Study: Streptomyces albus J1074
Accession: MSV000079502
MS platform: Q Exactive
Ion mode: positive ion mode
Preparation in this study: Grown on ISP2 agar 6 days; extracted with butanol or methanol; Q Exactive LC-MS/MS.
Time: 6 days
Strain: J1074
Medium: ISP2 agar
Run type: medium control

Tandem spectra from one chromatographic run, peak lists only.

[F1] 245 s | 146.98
Peak m/z,intensity %
146.980,2
133.960,2
129.070,2
124.015,10
123.965,100
119.086,3
105.954,14
91.055,2
84.960,4

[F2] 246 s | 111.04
Peak m/z,intensity %
101.059,1
97.010,29
93.071,5
91.055,1
88.005,100
87.004,12
83.087,1
83.050,2

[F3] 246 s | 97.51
Peak m/z,intensity %
90.948,12
88.953,6
86.007,100
80.033,3

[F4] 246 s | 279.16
Peak m/z,intensity %
251.081,24
233.072,2
149.023,100

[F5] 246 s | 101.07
Peak m/z,intensity %
101.071,29
98.008,20
90.001,17
89.003,53
84.089,5
83.050,100

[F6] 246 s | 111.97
Peak m/z,intensity %
111.969,8
108.909,1
107.001,2
100.957,1
98.008,30
95.024,1
89.002,100
88.953,18
88.005,7
83.086,2

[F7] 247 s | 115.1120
Peak m/z,intensity %
115.112,100
97.102,59
97.065,17
92.000,4
82.068,3

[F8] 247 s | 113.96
Peak m/z,intensity %
113.964,77
108.958,3
97.065,1
96.081,4
91.058,1
91.002,9
90.948,100
86.061,1
81.996,2

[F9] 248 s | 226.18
Peak m/z,intensity %
226.180,86
208.170,6
198.185,16
194.107,5
185.101,19
181.159,20
180.174,100
176.097,5
173.132,21
163.148,54
124.112,9
121.101,20
114.092,6
111.081,5
110.097,6
107.086,22
97.102,15
97.065,5
95.086,30
93.070,7
83.086,28
81.070,36

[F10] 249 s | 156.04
Peak m/z,intensity %
156.042,100
150.968,3
132.977,2
132.958,9
131.974,2
130.063,7
127.979,2
115.112,10
114.967,7
113.964,10
112.053,3
111.985,2
96.089,2
90.948,2
84.022,1
81.103,2

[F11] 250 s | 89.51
Peak m/z,intensity %
87.506,3
87.005,100

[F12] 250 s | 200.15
Peak m/z,intensity %
196.946,8
194.944,73
177.130,81
176.933,11
158.961,14
148.977,13
146.961,29
140.091,6
137.063,9
135.945,42
135.083,7
128.951,100
121.068,13
113.964,11
107.951,8
103.058,9
95.016,10
93.037,26
90.948,7
88.969,11
84.960,7

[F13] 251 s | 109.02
Peak m/z,intensity %
107.138,1
95.012,5
88.953,3
86.007,100
81.070,20
81.034,2

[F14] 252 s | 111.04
Peak m/z,intensity %
106.015,1
97.010,32
93.070,4
91.055,1
88.005,100
87.005,12
83.050,1

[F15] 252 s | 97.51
Peak m/z,intensity %
95.012,3
90.948,10
88.953,6
86.007,100

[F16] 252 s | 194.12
Peak m/z,intensity %
194.118,100
188.925,1
170.973,32
170.913,1
156.957,4
152.962,1
152.168,1
151.147,1
142.978,1
141.970,22
135.044,31
118.955,1
82.934,3

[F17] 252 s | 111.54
Peak m/z,intensity %
107.002,2
106.015,1
98.008,16
97.010,30
93.071,3
89.002,47
88.953,18
88.005,100
85.092,1
83.050,2

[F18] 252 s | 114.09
Peak m/z,intensity %
114.092,95
108.959,6
96.081,4
91.002,4
90.948,100
84.960,1

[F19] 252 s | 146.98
Peak m/z,intensity %
146.980,3
124.015,11
123.964,100
119.086,2
105.954,13
105.070,2
91.055,2
84.960,4

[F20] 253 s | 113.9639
Peak m/z,intensity %
113.964,74
108.959,5
100.944,1
96.081,7
91.058,2
91.002,10
90.948,100
86.060,2

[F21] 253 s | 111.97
Peak m/z,intensity %
111.969,9
109.904,1
107.013,1
102.022,1
100.957,1
98.008,28
92.102,1
89.002,100
88.953,16
88.005,7
83.086,1

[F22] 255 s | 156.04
Peak m/z,intensity %
156.042,100
150.968,8
132.958,12
130.063,8
114.966,9
113.964,14
112.053,3
84.960,2

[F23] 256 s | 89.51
Peak m/z,intensity %
87.506,2
87.005,100

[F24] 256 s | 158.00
Peak m/z,intensity %
125.003,100
111.968,3
106.992,96
102.092,46
97.008,24
84.960,4

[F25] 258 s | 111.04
Peak m/z,intensity %
97.010,31
93.070,4
91.055,1
88.005,100
87.005,12
83.050,3

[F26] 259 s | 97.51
Peak m/z,intensity %
95.011,3
90.948,7
88.953,7
86.007,100

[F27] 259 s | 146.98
Peak m/z,intensity %
146.980,3
124.015,11
123.964,100
119.086,3
105.954,15
91.055,1
84.960,3

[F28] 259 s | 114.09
Peak m/z,intensity %
114.092,100
108.959,6
100.944,1
97.065,1
96.081,5
91.058,1
91.001,5
90.948,88
83.086,1
81.996,1

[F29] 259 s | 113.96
Peak m/z,intensity %
113.964,70
108.959,5
97.065,1
96.081,6
91.058,2
91.002,8
90.948,100
81.996,2

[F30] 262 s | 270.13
Peak m/z,intensity %
252.115,100
212.084,53
194.073,5
184.052,9
176.143,42
136.112,1

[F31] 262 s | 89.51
Peak m/z,intensity %
87.506,3
87.005,100

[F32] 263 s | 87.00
Peak m/z,intensity %
85.007,100
84.930,88

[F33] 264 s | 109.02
Peak m/z,intensity %
86.007,100
85.007,2
81.071,18

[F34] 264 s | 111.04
Peak m/z,intensity %
97.010,47
93.071,3
88.005,100
87.005,16
83.016,2

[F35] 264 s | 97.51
Peak m/z,intensity %
90.948,12
88.953,5
86.007,100

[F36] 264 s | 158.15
Peak m/z,intensity %
158.154,100
154.095,1
125.003,26
116.108,1
106.992,22
102.092,25
97.008,8
84.960,1

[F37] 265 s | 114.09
Peak m/z,intensity %
114.092,97
108.958,7
97.065,1
96.081,4
91.001,5
90.948,100
81.996,1

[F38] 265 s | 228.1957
Peak m/z,intensity %
193.159,22
175.148,70
151.148,13
149.132,8
147.117,13
137.096,9
135.117,7
133.101,24
123.117,9
121.101,7
119.086,22
111.081,11
109.101,64
107.086,7
105.070,6
97.102,29
97.065,11
95.086,100
93.070,11
85.065,7
83.086,40
81.070,37

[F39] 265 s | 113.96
Peak m/z,intensity %
113.964,72
108.959,5
97.065,2
96.090,1
96.081,3
91.058,2
91.001,5
90.948,100

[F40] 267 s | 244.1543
Peak m/z,intensity %
226.181,4
198.148,17
132.102,19
95.086,4
86.097,100
85.065,19

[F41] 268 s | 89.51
Peak m/z,intensity %
87.506,3
87.005,100

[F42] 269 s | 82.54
Peak m/z,intensity %
82.537,18
80.035,100

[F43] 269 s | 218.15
Peak m/z,intensity %
194.943,100
182.052,6
174.085,9
156.074,25
112.048,8
101.060,6

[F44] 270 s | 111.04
Peak m/z,intensity %
97.010,38
93.070,3
88.005,100
87.005,18

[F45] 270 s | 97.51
Peak m/z,intensity %
90.948,6
88.953,6
86.007,100

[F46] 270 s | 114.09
Peak m/z,intensity %
114.092,100
108.958,6
97.065,1
96.081,5
91.058,1
91.002,5
90.948,78
84.960,1
81.996,1

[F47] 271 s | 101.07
Peak m/z,intensity %
101.071,33
98.008,17
90.001,22
89.003,43
84.089,5
83.050,100

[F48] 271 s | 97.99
Peak m/z,intensity %
96.010,6
90.948,12
87.005,100
86.007,5

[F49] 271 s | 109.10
Peak m/z,intensity %
109.102,45
106.963,2
95.012,3
88.953,2
86.007,100
81.070,21
81.034,2

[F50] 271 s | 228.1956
Peak m/z,intensity %
228.197,5
193.159,24
175.148,69
151.148,6
151.112,5
149.133,5
147.117,11
137.096,10
135.117,5
133.101,21
123.117,6
123.080,4
119.086,21
111.081,9
109.102,66
107.086,9
97.102,36
97.065,10
95.086,100
93.070,17
83.086,38
81.070,41

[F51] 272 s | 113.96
Peak m/z,intensity %
113.964,56
108.959,7
97.065,1
96.081,7
91.058,3
91.002,9
90.948,100
81.997,3

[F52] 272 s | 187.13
Peak m/z,intensity %
187.126,64
181.950,5
163.940,11
163.908,6
159.008,5
142.068,3
135.946,3
134.962,3
128.951,6
128.090,2
119.975,3
118.968,6
117.959,4
116.952,15
116.002,5
105.935,5
105.034,5
88.022,100
84.960,14
83.086,14

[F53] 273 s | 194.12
Peak m/z,intensity %
194.118,100
188.925,2
174.152,1
170.973,32
156.958,1
152.962,2
147.958,1
142.978,2
141.970,27
140.868,1
135.044,39
119.016,1
118.956,1
113.964,1
107.050,2
84.960,1
83.077,1
82.934,5

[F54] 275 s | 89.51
Peak m/z,intensity %
87.506,2
87.005,100

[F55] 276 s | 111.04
Peak m/z,intensity %
106.015,1
97.010,28
93.070,4
91.055,1
88.005,100
87.005,10
83.050,1

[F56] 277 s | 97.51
Peak m/z,intensity %
95.013,3
90.948,6
90.901,3
88.953,10
86.007,100

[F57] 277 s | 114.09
Peak m/z,intensity %
114.092,100
108.958,5
96.081,5
91.058,1
91.001,6
90.948,87
81.996,1

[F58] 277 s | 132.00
Peak m/z,intensity %
132.004,3
122.019,84
121.966,36
117.960,2
115.964,9
113.964,42
108.915,8
104.009,4
103.956,4
100.014,3
99.004,35
98.018,2
98.008,3
97.010,4
90.948,13
90.904,100
89.003,16
88.005,33
86.097,66
86.023,2
83.003,2
80.993,5

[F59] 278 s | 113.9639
Peak m/z,intensity %
113.964,70
108.959,7
96.081,6
91.058,2
91.001,10
90.948,100
86.097,1
86.060,1
84.960,2
81.996,2

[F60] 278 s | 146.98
Peak m/z,intensity %
146.980,3
133.960,2
124.015,10
123.965,100
105.954,15
91.055,2
84.960,3

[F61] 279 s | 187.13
Peak m/z,intensity %
181.950,4
179.053,3
163.940,7
163.909,14
159.007,7
146.961,5
134.963,5
128.951,12
123.945,3
119.975,12
118.968,7
117.959,5
116.952,18
116.002,3
109.102,3
105.935,15
105.048,4
105.034,4
95.086,3
88.022,100
84.960,20
83.086,18

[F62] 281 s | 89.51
Peak m/z,intensity %
87.506,2
87.005,100

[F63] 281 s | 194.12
Peak m/z,intensity %
194.117,100
188.924,1
170.973,30
156.958,2
152.961,3
142.978,2
141.970,23
135.044,36
118.955,1
107.049,2
82.934,4
